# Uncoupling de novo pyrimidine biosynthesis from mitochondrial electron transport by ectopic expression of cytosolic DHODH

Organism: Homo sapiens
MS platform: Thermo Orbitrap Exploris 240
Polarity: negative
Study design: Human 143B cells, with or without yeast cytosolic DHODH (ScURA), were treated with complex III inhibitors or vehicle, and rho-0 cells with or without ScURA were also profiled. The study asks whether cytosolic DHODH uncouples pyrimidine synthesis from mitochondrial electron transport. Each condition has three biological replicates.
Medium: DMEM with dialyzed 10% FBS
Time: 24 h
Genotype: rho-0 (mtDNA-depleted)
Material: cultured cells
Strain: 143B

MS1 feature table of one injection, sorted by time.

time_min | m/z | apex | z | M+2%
18.19 | 224.166 | 2.7e5 | - | -
18.19 | 157.123 | 1.7e5 | - | -
18.19 | 61.011 | 1.4e5 | - | -
18.21 | 253.217 | 1.8e5 | - | -
18.24 | 146.966 | 1.3e5 | - | -
18.26 | 199.000 | 1.4e5 | - | -
18.27 | 61.000 | 5.6e5 | - | -
18.29 | 293.176 | 1.7e5 | - | -
18.31 | 171.103 | 2.2e5 | - | -
18.31 | 222.915 | 1.5e5 | - | -
18.32 | 297.244 | 1.7e5 | - | -
18.34 | 115.040 | 2.6e5 | - | -
18.34 | 156.946 | 2.3e5 | - | -
18.35 | 237.134 | 1.8e5 | - | -
18.35 | 312.011 | 1.3e5 | - | -
18.37 | 184.961 | 2.3e5 | - | -
18.37 | 206.950 | 1.9e5 | - | -
18.40 | 98.967 | 1.8e5 | - | -
18.45 | 165.041 | 1.8e5 | - | -
18.45 | 102.056 | 1.4e5 | - | -
18.46 | 194.906 | 2.2e5 | - | -
18.48 | 241.217 | 1.9e5 | - | -
18.50 | 87.009 | 1.8e5 | - | -
18.51 | 185.118 | 1.1e5 | - | -
18.55 | 239.140 | 3.3e5 | - | -
18.55 | 90.971 | 1.7e5 | - | -
18.55 | 268.924 | 1.5e5 | - | -
18.55 | 169.098 | 1.3e5 | - | -
18.56 | 61.000 | 6.0e5 | - | -
18.56 | 294.904 | 1.7e5 | - | -
18.58 | 182.964 | 5.4e5 | - | -
18.58 | 224.916 | 2.4e5 | - | -
18.58 | 312.011 | 2.3e5 | - | -
18.58 | 238.128 | 1.9e5 | - | -
18.59 | 196.939 | 4.8e5 | - | -
18.59 | 128.997 | 2.3e5 | - | -
18.59 | 253.217 | 1.9e5 | - | -
18.61 | 94.981 | 6.3e5 | - | -
18.63 | 98.967 | 1.5e5 | - | -
18.64 | 84.009 | 1.9e5 | - | -
18.66 | 206.047 | 2.4e5 | - | -
18.67 | 60.986 | 5.7e5 | - | -
18.69 | 60.981 | 3.2e5 | - | -
18.70 | 221.155 | 2.1e5 | - | -
18.72 | 140.978 | 2.2e5 | - | -
18.72 | 204.913 | 2.0e5 | - | -
18.72 | 257.240 | 1.7e5 | - | -
18.77 | 102.056 | 1.3e5 | - | -
18.79 | 60.999 | 5.0e5 | - | -
18.79 | 156.945 | 1.1e5 | - | -
18.80 | 60.987 | 8.5e5 | - | -
18.80 | 165.041 | 1.6e5 | - | -
18.82 | 310.878 | 2.8e5 | - | -
18.82 | 169.098 | 1.8e5 | - | -
18.82 | 222.915 | 1.5e5 | - | -
18.83 | 87.009 | 2.5e5 | - | -
18.83 | 268.924 | 2.2e5 | - | -
18.83 | 237.134 | 2.1e5 | - | -
18.85 | 162.960 | 6.0e5 | - | -
18.85 | 293.176 | 2.3e5 | - | -
18.87 | 297.244 | 2.2e5 | - | -
18.88 | 185.155 | 1.6e5 | - | -
18.90 | 205.160 | 1.5e5 | - | -
18.91 | 87.045 | 2.2e5 | - | -
18.93 | 98.967 | 1.5e5 | - | -
18.96 | 101.024 | 2.5e5 | - | -
18.96 | 84.009 | 2.2e5 | - | -
18.96 | 131.071 | 1.4e5 | - | -
18.98 | 115.040 | 2.3e5 | - | -
18.98 | 253.217 | 1.9e5 | - | -
18.98 | 255.237 | 1.7e5 | - | -
18.98 | 166.994 | 1.5e5 | - | -
18.99 | 60.986 | 6.1e5 | - | -
18.99 | 290.029 | 1.8e5 | - | -
19.01 | 184.968 | 2.2e5 | - | -
19.01 | 129.056 | 1.7e5 | - | -
19.04 | 61.000 | 5.6e5 | - | -
19.04 | 244.906 | 3.2e5 | - | -
19.04 | 294.904 | 2.9e5 | - | -
19.11 | 226.864 | 4.6e5 | - | -
19.14 | 146.966 | 2.8e5 | - | -
19.17 | 205.159 | 1.7e5 | - | -
19.17 | 169.098 | 1.7e5 | - | -
19.17 | 204.913 | 1.7e5 | - | -
19.21 | 166.957 | 1.6e5 | - | -
19.22 | 268.924 | 2.2e5 | - | -
19.22 | 255.237 | 2.1e5 | - | -
19.22 | 85.030 | 1.5e5 | - | -
19.25 | 312.914 | 2.3e5 | - | -
19.27 | 184.961 | 3.1e5 | - | -
19.32 | 206.950 | 2.5e5 | - | -
19.32 | 80.012 | 1.5e5 | - | -
19.35 | 281.249 | 2.5e5 | - | -
19.35 | 98.967 | 2.3e5 | - | -
19.37 | 325.184 | 2.0e5 | - | -
19.37 | 117.019 | 1.9e5 | - | -
19.37 | 253.217 | 1.8e5 | - | -
19.40 | 61.000 | 6.8e5 | - | -
19.42 | 115.040 | 1.9e5 | - | -
19.43 | 297.244 | 1.8e5 | - | -
19.45 | 184.968 | 1.7e5 | - | -
19.45 | 350.870 | 1.4e5 | - | -
19.46 | 221.155 | 1.8e5 | - | -
19.48 | 85.030 | 1.7e5 | - | -
19.50 | 60.999 | 5.1e5 | - | -
19.50 | 205.160 | 2.2e5 | - | -
19.50 | 269.249 | 1.3e5 | - | -
19.51 | 334.896 | 4.0e5 | - | -
19.51 | 206.950 | 2.8e5 | - | -
19.51 | 60.981 | 2.6e5 | - | -
19.51 | 157.087 | 1.5e5 | - | -
19.53 | 290.029 | 1.9e5 | - | -
19.56 | 226.862 | 5.3e5 | - | -
19.56 | 184.961 | 2.8e5 | - | -
19.59 | 140.978 | 2.4e5 | - | -
19.61 | 311.169 | 1.8e5 | - | -
19.61 | 268.924 | 1.5e5 | - | -
19.63 | 128.997 | 2.3e5 | - | -
19.63 | 257.240 | 2.2e5 | - | -
19.63 | 297.243 | 1.9e5 | - | -
19.63 | 115.076 | 1.6e5 | - | -
19.64 | 312.011 | 2.6e5 | - | -
19.64 | 60.009 | 2.2e5 | - | -
19.64 | 310.878 | 1.7e5 | - | -
19.66 | 60.986 | 7.2e5 | - | -
19.66 | 98.967 | 1.9e5 | - | -
19.69 | 101.024 | 1.8e5 | - | -
19.69 | 241.217 | 1.5e5 | - | -
19.69 | 115.040 | 1.4e5 | - | -
19.71 | 226.864 | 5.1e5 | - | -
19.71 | 205.160 | 2.3e5 | - | -
19.77 | 297.244 | 1.8e5 | - | -
19.77 | 117.019 | 1.8e5 | - | -
19.79 | 171.103 | 3.1e5 | - | -
19.79 | 224.166 | 2.1e5 | - | -
19.80 | 89.043 | 2.5e5 | - | -
19.84 | 350.869 | 1.4e5 | - | -
19.85 | 325.184 | 2.0e5 | - | -
19.90 | 122.968 | 3.5e5 | - | -
19.92 | 235.121 | 2.8e5 | - | -
19.93 | 294.904 | 3.5e5 | - | -
19.95 | 146.966 | 3.1e5 | - | -
19.95 | 184.961 | 2.3e5 | - | -
19.95 | 61.011 | 1.6e5 | - | -
19.97 | 61.000 | 6.1e5 | - | -
19.97 | 98.967 | 2.1e5 | - | -
19.98 | 87.009 | 1.6e5 | - | -
20.00 | 204.913 | 2.3e5 | - | -
20.02 | 281.249 | 2.6e5 | - | -
20.02 | 131.071 | 2.0e5 | - | -
20.02 | 311.169 | 1.8e5 | - | -
20.02 | 269.249 | 1.3e5 | - | -
20.05 | 84.009 | 2.3e5 | - | -
20.05 | 253.217 | 1.4e5 | - | -
20.06 | 241.217 | 2.0e5 | - | -
20.08 | 325.184 | 1.9e5 | - | -
20.08 | 115.076 | 1.6e5 | - | -
20.08 | 310.878 | 1.6e5 | - | -
20.08 | 87.045 | 1.5e5 | - | -
20.11 | 60.986 | 6.0e5 | - | -
20.11 | 117.019 | 2.0e5 | - | -
20.11 | 184.968 | 1.9e5 | - | -
20.11 | 96.009 | 1.9e5 | - | -
20.11 | 129.055 | 1.4e5 | - | -
20.16 | 199.000 | 1.8e5 | - | -
20.18 | 165.041 | 2.0e5 | - | -
20.20 | 255.237 | 2.3e5 | - | -
20.20 | 89.043 | 1.5e5 | - | -
20.24 | 226.864 | 4.6e5 | - | -
20.26 | 87.045 | 2.5e5 | - | -
20.28 | 297.243 | 1.4e5 | - | -
20.31 | 101.024 | 1.5e5 | - | -
20.34 | 60.986 | 6.6e5 | - | -
20.36 | 377.982 | 1.5e5 | - | -
20.37 | 312.011 | 2.6e5 | - | -
20.39 | 165.041 | 2.9e5 | - | -
20.42 | 171.103 | 2.7e5 | - | -
20.42 | 61.005 | 2.5e5 | - | -
20.42 | 115.040 | 1.8e5 | - | -
20.42 | 310.878 | 1.7e5 | - | -
20.44 | 60.991 | 1.0e6 | - | -
20.45 | 60.999 | 5.6e5 | - | -
20.45 | 87.009 | 2.2e5 | - | -
20.47 | 171.139 | 3.6e5 | - | -
20.47 | 199.000 | 1.7e5 | - | -
20.49 | 241.217 | 1.7e5 | - | -
20.54 | 60.009 | 3.0e5 | - | -
20.54 | 140.978 | 2.6e5 | - | -
20.54 | 206.047 | 2.1e5 | - | -
20.55 | 61.000 | 7.0e5 | - | -
20.55 | 112.986 | 4.7e5 | - | -
20.55 | 257.240 | 2.2e5 | - | -
20.55 | 143.071 | 1.1e5 | - | -
20.60 | 206.950 | 2.4e5 | - | -
20.62 | 128.997 | 1.7e5 | - | -
20.63 | 184.961 | 3.0e5 | - | -
20.67 | 60.991 | 7.4e5 | - | -
20.67 | 312.914 | 1.6e5 | - | -
20.68 | 60.987 | 7.4e5 | - | -
20.68 | 60.999 | 6.9e5 | - | -
20.68 | 226.864 | 5.1e5 | - | -
20.68 | 146.966 | 3.4e5 | - | -
20.68 | 129.056 | 2.3e5 | - | -
20.68 | 87.045 | 1.7e5 | - | -
20.70 | 290.029 | 1.9e5 | - | -
20.70 | 197.097 | 1.4e5 | - | -
20.71 | 204.913 | 2.5e5 | - | -
20.78 | 101.024 | 1.9e5 | - | -
20.81 | 377.982 | 1.8e5 | - | -
20.84 | 237.134 | 1.6e5 | - | -
20.86 | 61.000 | 7.1e5 | - | -
20.86 | 311.168 | 1.8e5 | - | -
20.86 | 98.967 | 1.5e5 | - | -
20.86 | 143.108 | 1.3e5 | - | -
20.88 | 255.237 | 2.0e5 | - | -
20.88 | 257.240 | 1.7e5 | - | -
20.89 | 60.987 | 6.5e5 | - | -
20.89 | 60.999 | 5.5e5 | - | -
20.89 | 61.007 | 2.6e5 | - | -
20.89 | 165.041 | 1.7e5 | - | -
20.91 | 61.011 | 1.5e5 | - | -
20.94 | 87.045 | 2.0e5 | - | -
20.97 | 400.867 | 2.5e5 | - | -
20.97 | 244.906 | 2.2e5 | - | -
20.97 | 169.098 | 1.7e5 | - | -
20.97 | 129.056 | 1.5e5 | - | -
21.01 | 140.978 | 2.3e5 | - | -
21.02 | 89.043 | 1.9e5 | - | -
21.02 | 311.169 | 1.7e5 | - | -
21.04 | 255.237 | 1.9e5 | - | -
21.05 | 117.019 | 2.8e5 | - | -
21.09 | 281.249 | 2.3e5 | - | -
21.14 | 253.217 | 2.4e5 | - | -
21.15 | 60.986 | 4.5e5 | - | -
21.15 | 204.913 | 1.6e5 | - | -
21.20 | 61.000 | 6.0e5 | - | -
21.20 | 60.982 | 3.2e5 | - | -
21.20 | 87.009 | 1.4e5 | - | -
21.22 | 157.123 | 3.5e5 | - | -
21.22 | 163.062 | 3.3e5 | - | -
21.23 | 224.166 | 1.8e5 | - | -
21.23 | 115.076 | 1.6e5 | - | -
21.25 | 169.098 | 1.8e5 | - | -
21.25 | 87.045 | 1.7e5 | - | -
21.26 | 294.904 | 2.0e5 | - | -
21.26 | 244.906 | 1.8e5 | - | -
21.31 | 73.030 | 5.7e5 | - | -
21.31 | 221.155 | 1.5e5 | - | -
21.33 | 60.986 | 6.1e5 | - | -
21.33 | 84.009 | 2.5e5 | - | -
21.33 | 281.249 | 2.3e5 | - | -
21.35 | 128.997 | 2.2e5 | - | -
21.35 | 297.244 | 2.0e5 | - | -
21.36 | 206.047 | 3.3e5 | - | -
21.36 | 129.056 | 2.3e5 | - | -
21.38 | 87.045 | 1.9e5 | - | -
21.41 | 60.986 | 6.4e5 | - | -
21.41 | 165.041 | 2.4e5 | - | -
21.41 | 290.029 | 1.9e5 | - | -
21.41 | 98.967 | 1.4e5 | - | -
21.43 | 85.030 | 2.5e5 | - | -
21.43 | 237.134 | 9.9e4 | - | -
21.44 | 61.001 | 4.7e5 | - | -
21.44 | 89.043 | 2.2e5 | - | -
21.44 | 171.103 | 2.2e5 | - | -
21.46 | 60.982 | 2.7e5 | - | -
21.46 | 169.098 | 2.3e5 | - | -
21.46 | 312.914 | 1.5e5 | - | -
21.46 | 80.012 | 1.5e5 | - | -
21.48 | 140.978 | 1.5e5 | - | -
21.49 | 257.240 | 2.3e5 | - | -
21.51 | 101.024 | 2.0e5 | - | -
21.52 | 226.864 | 4.9e5 | - | -
21.57 | 178.903 | 2.3e5 | - | -
21.57 | 311.169 | 1.8e5 | - | -
21.62 | 87.045 | 2.2e5 | - | -
21.62 | 400.867 | 2.1e5 | - | -
21.62 | 377.982 | 1.4e5 | - | -
21.64 | 60.987 | 6.3e5 | - | -
21.64 | 84.009 | 1.9e5 | - | -
21.64 | 199.000 | 1.6e5 | - | -
21.65 | 115.040 | 1.9e5 | - | -
21.65 | 241.217 | 1.6e5 | - | -
21.65 | 205.160 | 1.4e5 | - | -
21.67 | 237.134 | 1.6e5 | - | -
21.69 | 98.025 | 3.4e5 | - | -
21.70 | 224.166 | 2.0e5 | - | -
21.72 | 60.999 | 6.2e5 | - | -
21.73 | 294.904 | 2.5e5 | - | -
21.73 | 87.009 | 1.6e5 | - | -
21.77 | 325.184 | 2.6e5 | - | -
21.77 | 128.997 | 2.3e5 | - | -
21.77 | 334.896 | 2.2e5 | - | -
21.78 | 60.992 | 1.4e6 | - | -
21.78 | 60.009 | 2.8e5 | - | -
21.78 | 235.121 | 2.6e5 | - | -
21.81 | 400.867 | 2.0e5 | - | -
21.81 | 169.098 | 1.9e5 | - | -
21.83 | 297.244 | 1.7e5 | - | -
21.86 | 377.982 | 2.5e5 | - | -
21.86 | 244.906 | 1.5e5 | - | -
21.89 | 185.118 | 1.4e5 | - | -
21.91 | 311.169 | 1.7e5 | - | -
21.91 | 80.012 | 1.6e5 | - | -
21.93 | 140.978 | 2.1e5 | - | -
21.94 | 60.986 | 5.7e5 | - | -
21.94 | 117.019 | 1.7e5 | - | -
21.94 | 165.041 | 1.3e5 | - | -
21.96 | 325.184 | 2.0e5 | - | -
21.98 | 184.968 | 1.7e5 | - | -
21.99 | 84.009 | 2.4e5 | - | -
21.99 | 61.005 | 2.4e5 | - | -
21.99 | 60.981 | 2.4e5 | - | -
21.99 | 204.913 | 1.9e5 | - | -
22.01 | 206.950 | 2.0e5 | - | -
22.02 | 339.199 | 1.8e5 | - | -
22.06 | 290.029 | 2.3e5 | - | -
22.06 | 128.997 | 2.1e5 | - | -
22.07 | 281.161 | 1.2e5 | - | -
22.12 | 117.019 | 2.1e5 | - | -
22.12 | 87.045 | 1.8e5 | - | -
22.12 | 98.967 | 1.3e5 | - | -
22.15 | 293.176 | 3.1e5 | - | -
22.19 | 325.184 | 1.5e5 | - | -
22.20 | 115.040 | 2.8e5 | - | -
22.20 | 257.240 | 2.3e5 | - | -
22.20 | 297.243 | 2.3e5 | - | -
22.22 | 87.009 | 1.4e5 | - | -
22.22 | 310.878 | 1.2e5 | - | -
22.25 | 299.027 | 1.4e5 | - | -
22.28 | 283.259 | 1.7e5 | - | -
22.33 | 182.964 | 6.9e5 | - | -
22.33 | 112.986 | 3.7e5 | - | -
22.36 | 61.000 | 6.3e5 | - | -
22.36 | 129.056 | 2.3e5 | - | -
22.36 | 166.994 | 1.6e5 | - | -
22.40 | 115.040 | 2.3e5 | - | -
22.43 | 171.103 | 2.3e5 | - | -
22.44 | 226.863 | 5.3e5 | - | -
22.44 | 184.968 | 1.5e5 | - | -
22.46 | 169.098 | 2.7e5 | - | -
22.46 | 204.913 | 2.5e5 | - | -
22.49 | 325.184 | 2.5e5 | - | -
22.49 | 87.045 | 1.8e5 | - | -
22.49 | 199.000 | 1.5e5 | - | -
22.49 | 86.025 | 1.2e5 | - | -
22.51 | 241.217 | 1.8e5 | - | -
22.54 | 178.903 | 2.0e5 | - | -
22.56 | 253.217 | 1.7e5 | - | -
22.59 | 60.987 | 7.7e5 | - | -
22.59 | 61.000 | 5.1e5 | - | -
22.61 | 281.249 | 1.6e5 | - | -
22.62 | 117.019 | 2.3e5 | - | -
22.62 | 224.166 | 1.4e5 | - | -
22.64 | 205.160 | 1.7e5 | - | -
22.65 | 101.024 | 2.1e5 | - | -
22.67 | 400.867 | 1.2e5 | - | -
22.69 | 60.986 | 6.1e5 | - | -
22.70 | 226.863 | 5.1e5 | - | -
22.70 | 257.240 | 1.8e5 | - | -
22.70 | 178.903 | 1.8e5 | - | -
22.72 | 334.896 | 2.6e5 | - | -
22.75 | 199.000 | 1.8e5 | - | -
22.77 | 102.064 | 1.7e5 | - | -
22.78 | 311.169 | 1.7e5 | - | -
22.82 | 235.121 | 2.9e5 | - | -
22.82 | 61.005 | 2.3e5 | - | -
22.83 | 61.000 | 5.9e5 | - | -
22.83 | 61.005 | 2.1e5 | - | -
22.83 | 281.249 | 1.9e5 | - | -
22.85 | 129.056 | 1.9e5 | - | -
22.86 | 255.237 | 2.1e5 | - | -
22.86 | 184.968 | 1.8e5 | - | -
22.88 | 94.981 | 5.2e5 | - | -
22.88 | 184.961 | 2.6e5 | - | -
22.88 | 115.076 | 2.0e5 | - | -
22.90 | 204.913 | 2.2e5 | - | -
22.90 | 140.978 | 1.9e5 | - | -
22.90 | 178.903 | 1.9e5 | - | -
22.91 | 311.169 | 2.3e5 | - | -
22.91 | 169.098 | 2.1e5 | - | -
22.93 | 157.087 | 1.2e5 | - | -
22.94 | 84.009 | 2.2e5 | - | -
22.96 | 226.863 | 5.1e5 | - | -
22.96 | 297.244 | 2.1e5 | - | -
